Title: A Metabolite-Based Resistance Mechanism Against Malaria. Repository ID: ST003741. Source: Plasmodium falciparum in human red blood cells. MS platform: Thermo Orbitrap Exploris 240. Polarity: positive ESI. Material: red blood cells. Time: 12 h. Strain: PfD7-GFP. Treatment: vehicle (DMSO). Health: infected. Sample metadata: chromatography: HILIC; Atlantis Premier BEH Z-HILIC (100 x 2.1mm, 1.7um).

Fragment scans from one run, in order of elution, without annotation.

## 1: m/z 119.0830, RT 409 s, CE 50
[55.0542,5]
[56.0575,15]
[72.0807,27]
[73.0840,100]

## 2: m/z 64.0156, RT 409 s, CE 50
[40.2239,83]
[41.0169,90]
[41.5490,100]
[42.0874,83]
[42.3269,81]
[42.4409,76]
[43.6588,77]
[44.8586,78]
[44.9429,78]
[45.0175,83]
[45.8038,82]
[46.6503,90]
[48.0403,83]
[50.0579,75]
[50.3676,76]
[53.6814,84]
[55.2693,84]
[55.2863,90]
[55.5036,93]
[55.9544,87]
[57.2631,77]
[60.1614,80]

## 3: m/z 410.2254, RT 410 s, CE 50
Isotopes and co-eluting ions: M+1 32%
[63.0299,66]
[84.0808,100]
[211.9366,71]
[273.7505,65]

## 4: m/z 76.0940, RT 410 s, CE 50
[41.5109,6]
[44.7706,6]
[59.0676,83]
[60.0673,12]
[76.0942,100]

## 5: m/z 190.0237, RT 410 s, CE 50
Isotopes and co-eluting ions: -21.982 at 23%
[45.9847,74]
[52.0411,87]
[52.8962,88]
[57.0697,96]
[68.8953,97]
[71.9732,79]
[73.1018,80]
[75.9538,76]
[77.0060,74]
[84.1153,74]
[92.9014,86]
[111.8710,80]
[114.9752,83]
[117.1255,80]
[129.8509,75]
[133.1290,100]
[141.9319,88]
[145.1440,91]
[148.1284,94]
[165.0040,77]
[167.2025,89]
[182.8310,74]

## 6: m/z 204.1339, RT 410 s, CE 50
[48.3114,43]
[58.6110,45]
[74.4874,38]
[85.0283,100]
[106.7546,42]

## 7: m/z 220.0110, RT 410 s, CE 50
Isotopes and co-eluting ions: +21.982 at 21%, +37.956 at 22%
[56.1892,89]
[59.6630,88]
[88.1799,100]
[157.0585,97]

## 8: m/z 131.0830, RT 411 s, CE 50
[84.0807,24]
[85.0839,100]

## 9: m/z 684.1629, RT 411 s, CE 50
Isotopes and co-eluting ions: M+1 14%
[123.8912,83]
[183.8470,67]
[278.1474,72]
[439.1992,77]
[643.4029,100]
[658.6447,81]

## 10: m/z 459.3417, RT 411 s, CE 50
[54.0769,85]
[55.9458,97]
[305.2491,100]
[312.9951,83]
[333.0984,85]

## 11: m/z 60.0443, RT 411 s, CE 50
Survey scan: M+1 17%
[42.0337,2]
[43.0178,39]
[60.0443,100]

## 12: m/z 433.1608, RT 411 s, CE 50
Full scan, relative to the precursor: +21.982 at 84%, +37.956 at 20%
[103.2487,75]
[130.0865,100]
[147.1804,66]
[213.4374,70]
[309.4963,78]

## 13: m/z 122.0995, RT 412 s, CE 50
[56.0496,14]
[58.0643,12]
[71.9963,15]
[75.0908,100]
[76.0947,26]
[118.0569,14]
[122.0965,49]

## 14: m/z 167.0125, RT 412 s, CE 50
[48.8459,87]
[64.3763,85]
[84.9595,100]
[98.8676,83]

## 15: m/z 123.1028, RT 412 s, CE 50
[59.0675,14]
[76.0941,100]

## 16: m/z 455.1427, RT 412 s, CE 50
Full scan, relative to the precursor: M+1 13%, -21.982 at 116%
[70.0650,100]
[123.0272,100]
[206.9715,90]
[232.8972,90]

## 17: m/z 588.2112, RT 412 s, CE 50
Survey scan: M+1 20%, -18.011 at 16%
[74.6389,77]
[94.3057,88]
[144.4957,92]
[176.1615,86]
[202.4178,100]
[331.3896,83]

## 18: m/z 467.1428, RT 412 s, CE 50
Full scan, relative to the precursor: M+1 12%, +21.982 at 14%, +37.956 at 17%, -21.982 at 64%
[208.9855,98]
[288.9600,37]
[336.0508,61]
[338.0635,100]

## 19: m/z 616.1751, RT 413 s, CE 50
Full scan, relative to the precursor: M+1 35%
[467.0974,4]
[468.1024,5]
[482.1183,10]
[483.1269,15]
[496.1330,5]
[497.1416,54]
[498.1494,82]
[557.1625,80]
[616.1753,100]

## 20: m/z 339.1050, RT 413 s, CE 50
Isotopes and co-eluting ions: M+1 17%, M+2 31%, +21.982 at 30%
[63.3749,81]
[91.0084,100]
[94.7414,85]
[117.4177,82]
[313.3827,90]

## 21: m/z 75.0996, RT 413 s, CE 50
[64.7342,16]
[75.0995,100]

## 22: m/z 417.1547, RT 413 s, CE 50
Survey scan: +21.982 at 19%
[84.0808,90]
[86.0085,65]
[126.1573,57]
[198.0805,85]
[210.0815,100]

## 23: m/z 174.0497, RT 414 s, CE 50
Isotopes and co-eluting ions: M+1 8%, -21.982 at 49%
[82.0775,17]
[114.0917,49]
[174.0502,100]

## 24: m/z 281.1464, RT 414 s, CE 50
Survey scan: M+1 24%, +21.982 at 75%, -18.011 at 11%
[50.9824,86]
[85.9060,83]
[126.1605,100]
[162.9282,92]

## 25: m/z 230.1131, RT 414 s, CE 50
[58.0653,47]
[60.0807,96]
[99.0194,47]
[143.0898,100]
[206.0300,47]
[230.1121,66]

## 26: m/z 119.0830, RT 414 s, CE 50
[55.0541,5]
[56.0575,15]
[72.0807,27]
[73.0839,100]

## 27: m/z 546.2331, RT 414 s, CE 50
[57.8378,67]
[86.6939,76]
[145.0974,88]
[152.3651,80]
[174.0501,100]
[209.9678,75]

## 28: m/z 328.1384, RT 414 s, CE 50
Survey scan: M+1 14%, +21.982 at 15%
[67.1073,92]
[67.5196,89]
[76.2856,100]
[310.1917,91]
[323.9217,88]

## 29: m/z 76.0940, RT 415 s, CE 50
[44.1183,4]
[45.4684,4]
[56.7505,4]
[59.0675,85]
[60.0675,8]
[67.7896,4]
[76.0941,100]

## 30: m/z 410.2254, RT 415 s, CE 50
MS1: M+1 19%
[51.0000,43]
[84.0810,77]
[93.9189,43]
[186.0705,48]
[299.1443,100]

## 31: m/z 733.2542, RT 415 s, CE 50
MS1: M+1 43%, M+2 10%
[387.0330,13]
[483.1265,17]
[497.0562,13]
[497.1434,42]
[498.1506,59]
[557.1608,76]
[616.1765,100]
[725.1727,15]

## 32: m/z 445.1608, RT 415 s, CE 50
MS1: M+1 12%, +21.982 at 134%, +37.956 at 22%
[84.0808,100]
[94.1236,49]
[130.0863,59]
[154.8396,43]
[316.0828,62]

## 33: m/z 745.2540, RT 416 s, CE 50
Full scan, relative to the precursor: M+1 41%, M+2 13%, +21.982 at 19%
[460.9577,4]
[483.1293,15]
[497.1422,31]
[498.1497,50]
[557.1622,88]
[616.1761,100]

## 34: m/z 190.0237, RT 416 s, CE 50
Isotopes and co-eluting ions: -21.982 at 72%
[110.1386,100]
[120.9007,83]

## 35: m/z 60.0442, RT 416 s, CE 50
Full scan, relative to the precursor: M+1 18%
[42.0337,2]
[43.0178,40]
[60.0443,100]

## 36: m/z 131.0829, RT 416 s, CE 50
[84.0806,23]
[85.0839,100]

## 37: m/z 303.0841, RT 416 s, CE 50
[58.9241,49]
[84.0807,100]
[102.0084,55]
[123.1262,49]
[126.9316,49]

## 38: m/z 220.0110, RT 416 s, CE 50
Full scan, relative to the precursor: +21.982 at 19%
[52.9089,71]
[59.0824,77]
[117.6442,100]

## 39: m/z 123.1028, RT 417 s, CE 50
[59.0675,14]
[76.0941,100]

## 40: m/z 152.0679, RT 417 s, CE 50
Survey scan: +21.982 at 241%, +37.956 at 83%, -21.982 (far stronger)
[65.9227,52]
[86.0926,52]
[94.1071,51]
[152.0702,100]

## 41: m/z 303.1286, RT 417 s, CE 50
[70.9812,66]
[94.8733,100]
[137.9742,69]
[184.8997,69]
[210.2658,64]
[211.7769,60]

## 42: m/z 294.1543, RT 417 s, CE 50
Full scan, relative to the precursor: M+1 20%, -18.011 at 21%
[122.6702,95]
[149.8370,100]
[233.8855,96]

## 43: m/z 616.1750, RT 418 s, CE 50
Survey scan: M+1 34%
[467.0919,3]
[468.1024,5]
[481.1104,3]
[482.1178,8]
[483.1260,13]
[496.1332,4]
[497.1414,42]
[498.1494,65]
[557.1624,68]
[616.1753,100]

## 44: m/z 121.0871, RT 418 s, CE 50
[74.0785,100]
[121.0873,32]

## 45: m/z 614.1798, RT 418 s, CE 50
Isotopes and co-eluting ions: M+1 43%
[180.9895,16]
[195.7812,16]
[366.9320,18]
[475.9013,16]
[495.1466,75]
[496.1545,100]
[555.1680,87]
[614.1793,98]

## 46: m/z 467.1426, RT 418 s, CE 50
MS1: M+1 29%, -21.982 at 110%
[59.6904,100]
[274.7396,91]

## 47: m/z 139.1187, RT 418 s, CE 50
[70.0653,21]
[92.1102,100]
[98.0967,29]
[111.0920,27]

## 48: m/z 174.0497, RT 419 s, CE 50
[40.0272,9]
[58.0651,62]
[114.0910,100]
[174.0504,17]

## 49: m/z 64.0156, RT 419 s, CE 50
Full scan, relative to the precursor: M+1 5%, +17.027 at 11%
[46.1411,95]
[52.0682,88]
[53.4210,100]

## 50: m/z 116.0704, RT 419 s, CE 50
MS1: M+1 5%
[70.0651,100]
[116.0705,34]

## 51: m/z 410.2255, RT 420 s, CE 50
[59.0372,100]
[61.8127,87]
[62.8216,93]
[88.5227,85]
[94.6721,89]
[95.8583,82]
[148.0347,86]
[199.3866,94]
[259.4560,85]

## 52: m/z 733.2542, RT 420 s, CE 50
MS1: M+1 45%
[88.6149,92]
[137.4144,98]
[249.5007,100]
[350.0899,91]
[366.4785,81]
[424.7005,88]

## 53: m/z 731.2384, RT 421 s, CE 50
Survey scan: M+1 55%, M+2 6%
[101.9523,6]
[258.2331,7]
[327.6831,8]
[483.1256,14]
[497.1407,36]
[498.1504,52]
[557.1619,66]
[616.1754,100]

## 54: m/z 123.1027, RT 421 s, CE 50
[50.0490,5]
[59.0676,11]
[63.0648,5]
[74.0789,7]
[76.0940,100]
[80.0495,12]

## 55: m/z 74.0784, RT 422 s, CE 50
[46.0650,100]
[56.0495,6]

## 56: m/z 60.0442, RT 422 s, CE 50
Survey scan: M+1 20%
[42.0337,2]
[43.0178,33]
[60.0443,100]

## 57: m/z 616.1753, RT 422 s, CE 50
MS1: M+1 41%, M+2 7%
[468.1016,4]
[482.1181,6]
[483.1247,10]
[496.1332,4]
[497.1421,39]
[498.1494,62]
[557.1623,63]
[616.1753,100]

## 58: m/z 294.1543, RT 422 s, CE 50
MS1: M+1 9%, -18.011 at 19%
[59.4968,84]
[63.2684,88]
[66.8394,81]
[94.2967,87]
[95.8236,84]
[129.7752,96]
[134.1425,77]
[145.4641,100]
[148.1515,80]

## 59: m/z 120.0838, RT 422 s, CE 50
[58.0650,10]
[73.0751,100]
[74.0785,94]
[120.0840,58]

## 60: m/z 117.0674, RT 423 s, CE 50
[70.0650,30]
[71.0683,100]

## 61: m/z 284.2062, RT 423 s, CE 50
[59.9293,83]
[80.9001,84]
[94.5932,76]
[96.5780,100]

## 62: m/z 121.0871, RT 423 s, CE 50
[74.0785,100]
[121.0872,32]

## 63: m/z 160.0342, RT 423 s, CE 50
[44.0493,11]
[58.0649,27]
[88.0755,100]
[160.0339,13]
